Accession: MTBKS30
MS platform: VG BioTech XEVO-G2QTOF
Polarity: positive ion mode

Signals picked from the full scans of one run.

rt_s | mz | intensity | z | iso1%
491 | 265.156 | 6.6e2 | - | -
492 | 453.265 | 6.0e2 | - | -
493 | 325.237 | 5.9e2 | - | -
494 | 224.163 | 5.2e2 | - | -
496 | 184.985 | 8.5e2 | - | -
502 | 267.175 | 5.8e2 | - | -
502 | 353.265 | 9.0e2 | 1 | 27
503 | 353.269 | 8.5e2 | - | -
504 | 279.232 | 5.2e2 | 1 | 22
505 | 224.161 | 5.1e2 | - | -
509 | 498.328 | 5.2e2 | - | -
510 | 224.165 | 5.4e2 | - | -
511 | 498.320 | 5.7e2 | - | -
511 | 518.334 | 9.8e2 | - | -
512 | 518.325 | 1.1e3 | 1 | 37
512 | 224.165 | 6.0e2 | - | -
513 | 184.986 | 6.9e2 | - | -
513 | 518.325 | 7.1e2 | - | -
518 | 279.233 | 5.4e2 | - | -
521 | 437.268 | 9.1e2 | - | -
527 | 139.987 | 5.2e2 | - | -
527 | 184.985 | 7.6e2 | - | -
529 | 90.505 | 5.9e2 | - | -
529 | 184.984 | 5.4e2 | - | -
532 | 279.230 | 5.1e2 | - | -
534 | 184.985 | 6.5e2 | - | -
537 | 184.988 | 5.8e2 | 1 | 12
537 | 224.165 | 5.3e2 | - | -
540 | 184.985 | 7.7e2 | - | -
540 | 456.681 | 8.3e2 | 1 | 21
544 | 224.164 | 6.1e2 | - | -
545 | 224.162 | 5.4e2 | - | -
545 | 478.292 | 9.4e2 | - | -
547 | 184.985 | 8.4e2 | - | -
547 | 521.333 | 7.4e2 | 1 | 27
548 | 521.344 | 8.4e2 | - | -
548 | 111.521 | 5.7e2 | - | -
550 | 520.347 | 9.5e2 | - | -
550 | 520.336 | 9.6e2 | - | -
550 | 353.267 | 1.2e3 | 1 | 30
552 | 224.165 | 5.2e2 | - | -
554 | 139.987 | 5.4e2 | - | -
557 | 224.164 | 5.4e2 | - | -
560 | 224.163 | 5.6e2 | - | -
563 | 139.987 | 6.0e2 | - | -
566 | 139.986 | 6.5e2 | - | -
566 | 90.505 | 5.2e2 | - | -
569 | 111.521 | 6.3e2 | - | -
570 | 224.164 | 6.4e2 | - | -
571 | 90.505 | 5.4e2 | - | -
573 | 139.989 | 6.5e2 | - | -
574 | 139.988 | 7.0e2 | 1 | 10
575 | 354.411 | 5.9e2 | - | -
575 | 224.166 | 6.8e2 | - | -
580 | 90.506 | 6.8e2 | - | -
582 | 111.521 | 5.9e2 | - | -
583 | 224.165 | 6.4e2 | - | -
584 | 224.162 | 6.0e2 | 1 | 14
589 | 111.523 | 5.1e2 | - | -
594 | 224.167 | 5.3e2 | - | -
598 | 224.165 | 6.1e2 | - | -
601 | 184.986 | 1.2e3 | 1 | 6
604 | 139.988 | 7.5e2 | - | -
605 | 149.023 | 1.4e3 | - | -
606 | 111.521 | 7.3e2 | - | -
606 | 224.165 | 7.0e2 | - | -
610 | 283.266 | 5.3e2 | - | -
612 | 283.263 | 7.5e2 | - | -
613 | 224.165 | 8.4e2 | 1 | 12
614 | 283.263 | 7.7e2 | - | -
615 | 186.981 | 5.3e2 | - | -
617 | 283.264 | 8.9e2 | - | -
618 | 111.521 | 7.1e2 | - | -
618 | 90.506 | 6.7e2 | - | -
619 | 224.162 | 6.5e2 | - | -
620 | 139.984 | 5.4e2 | - | -
620 | 111.519 | 6.5e2 | - | -
622 | 223.989 | 5.6e2 | - | -
622 | 283.264 | 8.6e2 | - | -
623 | 224.165 | 9.2e2 | 1 | 18
623 | 283.260 | 5.2e2 | - | -
625 | 90.504 | 6.4e2 | - | -
626 | 90.507 | 7.0e2 | - | -
627 | 184.989 | 5.9e2 | - | -
627 | 283.263 | 8.4e2 | - | -
630 | 223.988 | 5.1e2 | - | -
632 | 139.988 | 8.3e2 | - | -
634 | 111.521 | 6.9e2 | - | -
634 | 283.261 | 6.2e2 | 1 | 18
638 | 223.987 | 5.1e2 | - | -
642 | 90.506 | 7.8e2 | - | -
643 | 113.017 | 5.3e2 | - | -
643 | 111.523 | 7.1e2 | - | -
644 | 186.980 | 6.4e2 | - | -
645 | 184.986 | 1.1e3 | 1 | 10
645 | 111.521 | 7.4e2 | - | -
649 | 337.274 | 7.8e2 | - | -
649 | 283.260 | 1.2e3 | - | -
651 | 255.231 | 7.2e2 | 1 | 24
651 | 268.272 | 5.8e2 | - | -
